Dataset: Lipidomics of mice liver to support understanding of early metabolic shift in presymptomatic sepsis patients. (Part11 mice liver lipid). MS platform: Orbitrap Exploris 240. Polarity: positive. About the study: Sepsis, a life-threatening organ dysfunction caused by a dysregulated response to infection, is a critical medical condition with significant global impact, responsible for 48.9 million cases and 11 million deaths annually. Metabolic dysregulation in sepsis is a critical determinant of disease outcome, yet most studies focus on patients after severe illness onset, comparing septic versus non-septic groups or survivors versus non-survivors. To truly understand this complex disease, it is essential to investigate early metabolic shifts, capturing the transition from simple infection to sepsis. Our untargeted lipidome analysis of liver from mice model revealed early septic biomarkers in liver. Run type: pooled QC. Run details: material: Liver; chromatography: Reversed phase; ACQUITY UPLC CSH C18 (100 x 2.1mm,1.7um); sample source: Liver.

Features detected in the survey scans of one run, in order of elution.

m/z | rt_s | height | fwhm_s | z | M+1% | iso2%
524.130 | 203 | 1.2e6 | 3 | 1 | 42 | 32
778.211 | 204 | 2.4e6 | 5 | 1 | 72 | 58
806.243 | 204 | 4.0e5 | 4 | 1 | 73 | 60
598.112 | 204 | 4.0e5 | 5 | 1 | 52 | 43
506.209 | 205 | 2.6e6 | 4 | 1 | 46 | 25
483.134 | 205 | 6.6e5 | 3 | 1 | 36 | 30
355.070 | 206 | 4.9e6 | 4 | 1 | 29 | 20
299.062 | 206 | 3.9e6 | 5 | - | - | -
461.151 | 206 | 2.8e6 | 3 | 1 | 35 | 22
298.082 | 206 | 1.8e6 | 4 | - | - | -
499.107 | 206 | 1.3e6 | 4 | 1 | 44 | 31
281.051 | 206 | 1.2e6 | 5 | 1 | 25 | -
482.172 | 206 | 1.2e6 | 4 | 1 | 24 | -
299.078 | 206 | 1.1e6 | 4 | 1 | 12 | -
239.095 | 206 | 1.0e6 | 4 | 1 | 14 | -
221.084 | 206 | 9.3e5 | 4 | - | - | -
375.095 | 206 | 6.4e5 | 4 | - | - | -
633.149 | 206 | 4.2e6 | 4 | 1 | 66 | 25
670.242 | 206 | 3.5e6 | 4 | 1 | 58 | 25
649.124 | 206 | 3.5e6 | 4 | 1 | 55 | 39
611.168 | 206 | 3.1e6 | 4 | 1 | 59 | 38
362.298 | 206 | 2.7e6 | 3 | 2 | 48 | -
684.257 | 206 | 2.5e6 | 3 | 1 | 58 | 29
723.588 | 206 | 2.5e6 | 3 | 1 | 54 | 16
429.089 | 206 | 2.2e6 | 4 | 1 | 42 | 21
202.078 | 206 | 2.0e6 | 5 | 1 | 16 | -
447.099 | 206 | 1.0e6 | 4 | 1 | 40 | 23
300.061 | 206 | 6.7e5 | 5 | - | - | -
415.036 | 206 | 6.4e5 | 4 | 1 | 38 | 21
301.058 | 206 | 5.0e5 | 5 | - | - | -
642.208 | 206 | 4.5e5 | 4 | - | - | -
482.405 | 206 | 3.3e5 | 36 | - | - | -
503.107 | 207 | 1.5e6 | 3 | 1 | 40 | 21
640.231 | 207 | 1.0e6 | 3 | 1 | 64 | -
566.176 | 207 | 7.9e5 | 4 | 1 | 51 | -
597.133 | 207 | 6.5e5 | 3 | - | - | -
686.236 | 207 | 5.2e5 | 3 | - | - | -
203.086 | 207 | 5.1e5 | 4 | - | - | -
687.237 | 207 | 5.1e5 | 3 | - | - | -
225.043 | 207 | 3.8e5 | 6 | - | - | -
688.232 | 207 | 3.8e5 | 3 | 1 | 54 | -
658.203 | 208 | 2.8e6 | 3 | 1 | 68 | 64
635.127 | 208 | 2.2e6 | 3 | 1 | 44 | 38
672.219 | 208 | 1.4e6 | 3 | 1 | 49 | 44
651.101 | 208 | 1.2e6 | 3 | 1 | 68 | 55
595.135 | 208 | 1.2e6 | 5 | - | - | -
596.136 | 208 | 8.2e5 | 3 | - | - | -
690.161 | 208 | 4.5e5 | 3 | - | - | -
716.193 | 210 | 6.3e5 | 5 | 1 | 67 | 48
671.135 | 210 | 5.2e5 | 4 | 1 | 60 | 45
690.139 | 212 | 6.6e5 | 3 | 1 | 65 | 49
368.425 | 212 | 7.1e5 | 5 | 1 | 30 | -
546.407 | 213 | 6.6e5 | 4 | - | - | -
473.318 | 213 | 6.2e5 | 3 | - | - | -
388.394 | 214 | 1.2e6 | 42 | - | - | -
301.058 | 214 | 1.0e6 | 5 | - | - | -
224.063 | 214 | 4.2e5 | 5 | - | - | -
350.892 | 214 | 4.1e5 | 13 | - | - | -
227.022 | 214 | 3.8e5 | 5 | - | - | -
759.232 | 214 | 3.6e5 | 5 | - | - | -
580.191 | 214 | 4.4e6 | 4 | 1 | 50 | 33
223.064 | 214 | 3.4e6 | 5 | - | - | -
503.107 | 214 | 2.7e6 | 4 | 1 | 36 | 28
297.082 | 214 | 2.7e6 | 5 | 1 | 23 | 14
559.074 | 214 | 2.1e6 | 4 | 1 | 50 | 40
300.061 | 214 | 1.3e6 | 5 | - | - | -
564.161 | 214 | 1.3e6 | 4 | 1 | 54 | -
225.043 | 214 | 1.2e6 | 4 | - | - | -
543.100 | 214 | 8.7e5 | 4 | 1 | 40 | 52
552.160 | 214 | 8.5e5 | 5 | 1 | 56 | -
282.052 | 214 | 4.0e5 | 5 | - | - | -
505.086 | 214 | 3.9e5 | 6 | - | - | -
202.078 | 215 | 4.9e6 | 4 | 1 | 12 | -
281.052 | 215 | 1.7e6 | 5 | - | - | -
203.086 | 215 | 8.9e5 | 5 | - | - | -
838.178 | 215 | 7.2e5 | 4 | 1 | 61 | 55
852.230 | 215 | 6.6e5 | 5 | 1 | 62 | 55
288.922 | 215 | 4.2e5 | 15 | - | - | -
803.141 | 215 | 4.0e5 | 3 | 1 | 76 | -
689.199 | 215 | 3.4e5 | 2 | - | - | -
355.070 | 217 | 4.8e6 | 4 | 1 | 30 | 18
499.107 | 217 | 1.5e6 | 3 | 1 | 36 | 37
483.133 | 217 | 1.2e6 | 3 | - | - | -
506.209 | 217 | 3.9e5 | 3 | 1 | 52 | -
723.588 | 217 | 2.2e6 | 4 | 1 | 48 | 13
362.298 | 217 | 1.3e6 | 4 | 2 | 44 | -
688.161 | 218 | 2.0e6 | 6 | 1 | 58 | 43
716.193 | 219 | 5.2e5 | 5 | 1 | 63 | 50
838.559 | 219 | 4.5e5 | 3 | 1 | 53 | -
504.360 | 220 | 1.6e6 | 3 | - | - | -
532.391 | 221 | 5.1e6 | 3 | - | - | -
459.302 | 221 | 2.1e6 | 3 | - | - | -
476.329 | 221 | 2.0e6 | 3 | - | - | -
762.180 | 221 | 1.4e6 | 5 | 1 | 69 | -
518.376 | 221 | 7.1e5 | 3 | - | - | -
540.427 | 222 | 4.1e6 | 3 | - | - | -
225.061 | 223 | 3.9e6 | 5 | - | - | -
299.079 | 223 | 3.0e6 | 6 | - | - | -
268.978 | 224 | 4.5e6 | 5 | - | - | -
743.240 | 224 | 3.5e6 | 6 | - | - | -
